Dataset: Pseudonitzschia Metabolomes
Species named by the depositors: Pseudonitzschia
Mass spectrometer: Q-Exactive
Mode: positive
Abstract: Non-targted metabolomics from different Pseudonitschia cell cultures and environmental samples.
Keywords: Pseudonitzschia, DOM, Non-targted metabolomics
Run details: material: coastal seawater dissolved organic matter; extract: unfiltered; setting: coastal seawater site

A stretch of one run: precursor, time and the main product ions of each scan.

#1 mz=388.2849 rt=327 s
m/z;Height
93.0701;3
95.0492;3
105.0703;2
107.0855;4
112.1123;7
119.0856;3
125.1076;7
131.0851;3
159.1166;3
171.1173;7
217.1238;3
275.1280;3
307.1541;3
335.1489;3
347.1108;3
347.1488;4
370.1657;2
388.2865;100

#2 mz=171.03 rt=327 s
m/z;Height
78.9972;10
97.0077;77
102.0130;3
120.0237;47
130.0080;58
148.0186;100

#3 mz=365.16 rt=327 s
m/z;Height
119.0857;36
143.0854;28
145.1012;30
171.1176;35
185.1331;28
217.1226;29
241.1223;37
255.1374;39
257.1545;27
273.1490;35
283.1333;40
301.1437;61
319.1544;49
329.1385;43
329.1753;29
347.1500;70
347.1867;30
365.1591;100

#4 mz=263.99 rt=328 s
m/z;Height
173.0059;9
178.9714;15
194.9663;3
222.9615;100
235.9930;4
240.9718;25
241.1049;7

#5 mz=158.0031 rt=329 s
m/z;Height
78.9972;13
97.0076;44
106.9919;53
125.0025;100

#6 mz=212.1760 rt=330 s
m/z;Height
152.1436;43
170.1542;100
188.9732;32
194.0453;3
206.9839;24
212.1763;79

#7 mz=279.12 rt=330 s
m/z;Height
105.0700;6
119.0858;7
145.1010;7
159.1172;6
173.0958;8
182.9902;9
187.1122;7
194.9890;6
205.1224;5
215.1074;7
215.1433;5
219.0998;5
219.1369;5
233.1165;9
243.1377;5
261.1122;11
261.1473;9
279.1205;100

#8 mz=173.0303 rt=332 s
m/z;Height
99.0033;11
122.0193;66
132.0036;20
150.0143;100

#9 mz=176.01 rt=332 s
m/z;Height
78.9972;5
97.0077;26
106.9920;40
125.0025;100
148.0186;7
158.0030;23
166.0292;5
176.0135;15

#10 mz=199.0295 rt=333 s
m/z;Height
78.9971;4
97.0076;19
106.9919;44
125.0025;100
158.0029;45
176.0134;26

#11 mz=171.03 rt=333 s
m/z;Height
78.9973;11
89.0711;5
97.0077;79
102.0130;3
120.0237;46
130.0080;58
148.0186;100

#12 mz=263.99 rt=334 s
m/z;Height
173.0059;9
178.9714;14
194.9662;3
222.9614;100
235.9929;4
240.9718;24
241.1048;7
259.0393;3

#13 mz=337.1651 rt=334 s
m/z;Height
109.0650;25
145.1011;24
161.0968;24
171.1175;28
187.1124;26
199.1117;24
217.1223;25
231.1380;32
245.1541;28
255.1381;30
259.1327;24
273.1487;50
291.1219;24
291.1593;33
301.1430;44
319.1175;29
319.1548;72
337.1644;100

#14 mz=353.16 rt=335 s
m/z;Height
95.0494;35
123.0804;37
133.1012;35
145.1014;34
157.1013;35
159.1170;41
171.1174;35
173.0968;35
187.1116;48
229.1218;36
243.1378;47
271.1335;51
289.1436;76
307.1544;35
317.1387;56
335.1120;45
335.1494;79
353.1586;100

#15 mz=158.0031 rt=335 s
m/z;Height
78.9972;13
97.0076;46
106.9919;54
125.0024;100

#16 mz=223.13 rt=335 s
m/z;Height
163.1120;5
165.0912;4
166.9714;7
176.9807;4
178.9713;100
194.9662;17
196.9818;4
199.9967;3
205.1223;4
223.1329;8

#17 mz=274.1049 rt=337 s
m/z;Height
154.9953;5
166.9954;94
168.9746;14
173.0060;31
182.9903;100
251.0892;79
274.1064;12

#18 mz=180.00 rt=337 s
m/z;Height
97.9916;4
116.0021;5
122.1047;3
156.9870;100
162.0551;13
174.9850;75
174.9981;14

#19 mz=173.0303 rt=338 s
m/z;Height
99.0033;12
122.0193;64
132.0036;21
150.0143;100
173.0302;3

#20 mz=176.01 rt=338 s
m/z;Height
78.9972;5
97.0076;26
106.9919;40
125.0025;100
148.0185;7
158.0030;23
166.0291;5
176.0134;15

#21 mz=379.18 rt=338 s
m/z;Height
107.0861;29
135.0807;28
145.1015;27
157.1009;30
173.0968;29
187.1121;26
269.1533;31
273.1487;28
287.1647;27
297.1482;39
301.1427;26
315.1230;35
315.1590;56
333.1328;36
343.1551;49
361.1273;46
361.1638;63
379.1754;100

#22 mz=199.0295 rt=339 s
m/z;Height
78.9972;4
97.0076;19
106.9919;44
125.0025;100
148.0185;3
158.0029;45
176.0134;26

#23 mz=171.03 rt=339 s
m/z;Height
78.9973;11
97.0077;78
102.0130;3
120.0237;48
130.0080;58
148.0186;100

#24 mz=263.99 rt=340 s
m/z;Height
173.0060;10
178.9714;14
194.9665;4
222.9615;100
235.9930;5
240.9719;25
241.1048;9

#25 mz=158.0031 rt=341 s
m/z;Height
78.9972;13
97.0076;46
106.9919;55
125.0024;100

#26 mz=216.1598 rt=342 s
m/z;Height
85.0651;5
88.1122;12
170.1542;100
198.0017;3
198.1491;88
198.1855;9

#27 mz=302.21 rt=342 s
m/z;Height
153.0913;3
176.9795;3
182.9902;47
194.9902;41
227.1134;6
241.1289;11
242.1373;7
255.1088;5
261.0724;4
269.1286;7
270.1319;86
279.0838;66
302.2115;100

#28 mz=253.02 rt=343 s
m/z;Height
95.0492;9
97.0079;8
105.0336;100
119.0858;5
175.1119;5
183.0235;16
188.9731;9
201.0340;61
206.9837;6
207.1385;5
209.0392;13
222.9615;5
224.9658;12
225.0338;5
227.0499;31
230.0065;56
235.0186;5
235.1327;8

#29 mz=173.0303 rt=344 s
m/z;Height
99.0034;11
122.0194;65
132.0037;21
150.0144;100
173.0303;3

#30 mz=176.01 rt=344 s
m/z;Height
78.9972;5
97.0077;26
106.9920;40
125.0026;100
148.0186;7
158.0031;23
166.0292;5
176.0136;15

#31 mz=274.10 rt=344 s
m/z;Height
154.9950;3
166.9955;91
168.9747;14
173.0061;30
182.9904;100
251.0893;85
274.1039;13

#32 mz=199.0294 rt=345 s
m/z;Height
78.9972;4
97.0077;20
106.9920;45
125.0025;100
148.0186;3
158.0030;47
176.0135;27

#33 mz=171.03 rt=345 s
m/z;Height
78.9973;10
97.0077;76
102.0131;3
120.0237;46
130.0081;59
148.0186;100

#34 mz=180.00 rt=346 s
m/z;Height
97.9918;4
116.0020;5
156.9871;100
174.9851;76
174.9981;12
180.0029;3

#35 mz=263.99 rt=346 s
m/z;Height
173.0060;11
178.9715;15
194.9666;3
222.9616;100
235.9930;5
240.9720;24
241.1048;9

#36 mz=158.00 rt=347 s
m/z;Height
78.9972;11
97.0076;43
106.9919;52
125.0024;100

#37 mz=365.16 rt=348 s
m/z;Height
93.0699;20
109.0648;20
121.1011;20
135.0806;21
157.1014;24
241.1227;20
255.1378;34
259.1342;23
273.1476;23
283.1328;23
301.1435;43
319.1541;39
329.1379;39
329.1754;29
347.1098;21
347.1498;58
347.1867;28
365.1586;100

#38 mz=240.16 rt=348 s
m/z;Height
86.0351;25
142.0978;7
170.9625;3
184.1080;7
186.9778;4
188.9734;42
194.9661;3
196.9619;13
198.9573;18
206.9839;28
214.9724;14
216.9684;100
217.0655;3
217.1019;6
222.0547;4
223.1330;5
234.9791;13
240.1566;43

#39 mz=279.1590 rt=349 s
m/z;Height
109.0650;11
137.0599;34
159.1170;10
163.0757;11
173.0965;10
175.1121;19
177.0913;12
182.9902;15
193.1225;19
194.9904;14
201.1274;12
219.1382;12
223.0966;10
233.1543;12
243.1386;11
261.1122;10
261.1482;20
279.1591;100

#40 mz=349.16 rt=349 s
m/z;Height
119.0858;49
133.1012;43
157.1014;38
159.1174;50
171.1173;42
173.0966;35
197.1328;42
201.1270;36
243.1384;44
257.1528;47
271.1331;39
285.1486;82
303.1232;37
303.1598;50
313.1436;59
321.1386;66
331.1183;36
331.1539;100

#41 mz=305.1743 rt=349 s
m/z;Height
107.0856;19
129.0656;20
151.1122;19
157.1015;24
159.1170;18
166.0868;22
171.1172;19
175.1118;18
199.1120;20
213.1271;19
229.1222;18
241.1595;18
245.1525;27
259.1312;27
259.1688;25
287.1304;27
287.1646;41
305.1750;100

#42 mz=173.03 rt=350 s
m/z;Height
99.0033;12
122.0193;66
132.0037;21
150.0143;100
173.0303;3

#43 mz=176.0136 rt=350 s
m/z;Height
78.9973;5
97.0077;26
106.9920;39
125.0026;100
148.0186;8
158.0031;23
166.0292;5
176.0136;15

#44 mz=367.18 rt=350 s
m/z;Height
93.0702;57
109.0648;76
119.0858;81
123.0807;62
159.1171;59
161.0967;59
173.0966;56
215.1070;62
229.1232;69
243.1384;64
257.1540;56
285.1484;84
303.1229;60
303.1591;94
321.1315;66
331.1545;88
349.1265;60
349.1659;100

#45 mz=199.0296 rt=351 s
m/z;Height
78.9972;4
97.0076;20
106.9919;45
125.0025;100
148.0185;3
158.0029;45
176.0134;25

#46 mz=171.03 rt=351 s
m/z;Height
78.9973;11
97.0077;76
102.0130;3
120.0237;47
130.0081;57
148.0186;100

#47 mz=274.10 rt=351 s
m/z;Height
154.9951;4
166.9954;92
168.9747;12
168.9911;7
173.0060;27
182.9904;100
184.9858;4
251.0896;76

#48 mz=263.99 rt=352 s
m/z;Height
173.0060;12
178.9714;14
194.9662;3
222.9615;100
235.9930;4
240.9719;23
241.1050;10

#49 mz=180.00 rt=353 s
m/z;Height
97.9915;4
116.0020;5
150.0917;4
156.9871;100
174.9851;76
174.9981;13

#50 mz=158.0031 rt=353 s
m/z;Height
78.9972;13
97.0076;45
106.9919;55
125.0025;100

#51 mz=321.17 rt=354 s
m/z;Height
109.0649;24
145.1015;23
157.1012;24
159.1170;25
171.1174;22
187.1119;22
197.1324;20
215.1068;22
215.1440;22
229.1226;23
243.1380;26
257.1531;42
261.1486;25
275.1647;34
285.1487;32
303.1228;26
303.1592;65
321.1696;100

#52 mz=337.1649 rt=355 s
m/z;Height
81.0701;21
93.0701;22
105.0702;19
107.0859;20
109.0651;22
133.1016;21
145.1013;23
147.1177;24
213.1285;19
227.1433;20
231.1383;22
255.1378;22
259.1336;19
273.1489;46
291.1586;26
301.1434;35
319.1542;47
337.1639;100

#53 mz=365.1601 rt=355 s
m/z;Height
135.0806;21
159.1171;26
171.1169;26
213.1282;27
217.1227;21
241.1230;21
245.1172;21
255.1380;34
259.1332;23
273.1484;23
283.1330;24
301.1436;37
319.1552;32
329.1416;28
329.1697;25
347.1494;39
347.1869;26
365.1586;100

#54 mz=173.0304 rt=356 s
m/z;Height
99.0033;11
122.0193;66
132.0036;21
150.0143;100
173.0303;3

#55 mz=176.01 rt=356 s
m/z;Height
78.9972;5
97.0077;26
106.9920;39
125.0026;100
148.0186;8
158.0030;23
166.0292;6
176.0135;15

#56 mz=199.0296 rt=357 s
m/z;Height
78.9972;4
97.0076;20
106.9919;46
125.0025;100
148.0185;3
158.0029;45
176.0134;26

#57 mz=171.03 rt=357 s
m/z;Height
78.9973;11
97.0077;78
102.0130;3
120.0237;46
130.0080;58
148.0186;100

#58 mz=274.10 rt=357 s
m/z;Height
154.9953;4
166.9955;93
168.9750;12
173.0061;30
182.9904;100
206.0066;3
251.0894;73

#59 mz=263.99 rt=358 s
m/z;Height
173.0060;13
178.9715;15
194.9664;4
222.9615;100
235.9931;4
240.9719;25
241.1051;11

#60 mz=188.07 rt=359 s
m/z;Height
114.0373;7
117.0578;5
118.0652;5
124.0152;17
128.0497;4
130.0652;6
131.0732;10
132.0810;28
142.0259;3
142.0656;4
147.0313;9
159.0682;100
160.0760;53
170.0603;12
173.9820;3
188.0710;82

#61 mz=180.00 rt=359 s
m/z;Height
97.9917;5
116.0020;5
138.0912;4
148.0757;4
156.9872;100
174.9852;76
174.9982;13
180.0024;3

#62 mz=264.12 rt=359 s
m/z;Height
173.0060;14
178.9715;14
194.9665;3
222.9615;100
235.9931;4
240.9719;23
241.1050;11
264.1230;7

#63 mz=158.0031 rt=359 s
m/z;Height
78.9972;11
97.0076;44
106.9919;53
125.0025;100

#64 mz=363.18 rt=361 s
m/z;Height
119.0858;16
157.1015;18
211.1116;19
239.1435;16
253.1598;18
257.1545;18
271.1334;18
281.1539;16
281.1943;16
285.1482;18
299.1282;17
299.1639;38
317.1386;22
317.1692;22
327.1596;34
345.1324;20
345.1719;27
363.1800;100

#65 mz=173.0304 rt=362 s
m/z;Height
97.0077;3
99.0033;11
122.0193;67
132.0037;21
150.0143;100
173.0303;3

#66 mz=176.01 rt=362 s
m/z;Height
78.9973;5
97.0077;26
106.9920;40
125.0026;100
148.0186;8
158.0031;23
166.0293;6
176.0136;15

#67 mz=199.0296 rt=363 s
m/z;Height
78.9972;4
97.0076;19
106.9919;45
125.0025;100
148.0185;3
158.0030;46
176.0134;26

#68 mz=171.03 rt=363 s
m/z;Height
78.9973;11
97.0077;78
102.0131;3
120.0237;47
130.0080;58
148.0186;100

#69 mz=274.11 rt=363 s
m/z;Height
154.9953;4
166.9954;94
168.9748;14
173.0061;29
174.9857;3
182.9903;100
206.0067;3
219.0611;4
251.0891;95

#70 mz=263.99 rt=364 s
m/z;Height
173.0060;13
178.9714;14
222.9615;100
235.9930;4
240.9719;24
241.1050;11

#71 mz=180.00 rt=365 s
m/z;Height
97.9914;5
116.0020;6
156.9870;100
174.9850;73
174.9981;13

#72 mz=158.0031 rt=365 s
m/z;Height
78.9972;13
97.0076;46
106.9919;54
125.0025;100

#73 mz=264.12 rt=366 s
m/z;Height
173.0060;14
178.9714;13
194.9663;3
201.0341;7
222.9615;100
223.0550;4
235.9930;4
240.9719;25
241.0660;8
241.1047;12
264.1212;6

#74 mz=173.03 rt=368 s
m/z;Height
97.0077;3
99.0033;12
122.0193;66
132.0037;21
150.0143;100
173.0303;4
